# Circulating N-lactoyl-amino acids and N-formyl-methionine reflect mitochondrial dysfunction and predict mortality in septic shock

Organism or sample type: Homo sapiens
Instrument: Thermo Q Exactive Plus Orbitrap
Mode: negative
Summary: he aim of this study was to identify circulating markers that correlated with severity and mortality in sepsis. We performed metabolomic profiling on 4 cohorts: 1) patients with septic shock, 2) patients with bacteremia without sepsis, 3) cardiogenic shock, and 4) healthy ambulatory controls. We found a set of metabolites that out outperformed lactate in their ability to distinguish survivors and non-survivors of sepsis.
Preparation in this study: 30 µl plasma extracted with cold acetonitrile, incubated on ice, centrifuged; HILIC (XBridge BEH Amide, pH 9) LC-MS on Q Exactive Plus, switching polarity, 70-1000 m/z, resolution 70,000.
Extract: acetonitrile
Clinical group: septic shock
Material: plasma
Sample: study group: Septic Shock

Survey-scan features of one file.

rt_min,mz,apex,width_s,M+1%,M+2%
1.55,766.540,3.1e6,5,46,16
1.55,762.508,3.0e6,6,48,-
1.55,738.509,1.6e6,5,45,-
1.55,324.128,1.4e6,6,-,-
1.57,279.614,5.9e6,6,28,-
1.57,232.059,3.0e6,7,22,-
1.57,742.540,1.4e6,5,42,17
1.57,799.561,1.1e6,7,44,-
1.57,385.170,1.0e6,6,24,-
1.57,714.509,1.0e6,5,46,-
1.59,156.997,6.6e7,6,6,4
1.59,246.075,6.7e6,6,22,-
1.59,185.118,4.6e6,6,10,-
1.59,213.150,3.8e6,6,15,-
1.59,167.108,3.7e6,6,10,-
1.59,215.165,1.3e6,6,13,-
1.59,315.254,9.9e5,6,23,-
1.61,143.108,1.8e7,5,9,-
1.61,165.092,1.2e7,5,11,-
1.61,280.622,9.4e6,5,28,-
1.61,187.134,4.8e6,5,10,-
1.61,98.025,1.9e6,7,4,-
1.61,431.211,1.7e6,5,24,-
1.61,211.134,1.6e6,5,12,-
1.61,255.081,1.4e6,6,18,-
1.61,151.040,1.3e6,6,9,-
1.61,107.050,1.3e6,6,-,-
1.61,101.025,1.2e6,7,5,-
1.61,183.103,1.1e6,5,-,-
1.61,201.150,1.1e6,7,-,-
1.63,255.088,4.2e6,11,12,-
1.63,498.290,1.6e6,5,32,-
1.65,129.056,6.7e7,13,7,1
1.67,221.084,2.8e6,5,19,-
1.67,336.160,1.2e6,6,40,-
1.69,254.623,3.6e6,6,27,-
1.69,285.088,1.1e6,5,18,-
1.71,554.346,2.0e6,6,28,6
1.75,255.631,5.2e6,6,29,-
1.75,87.009,3.1e6,4,-,-
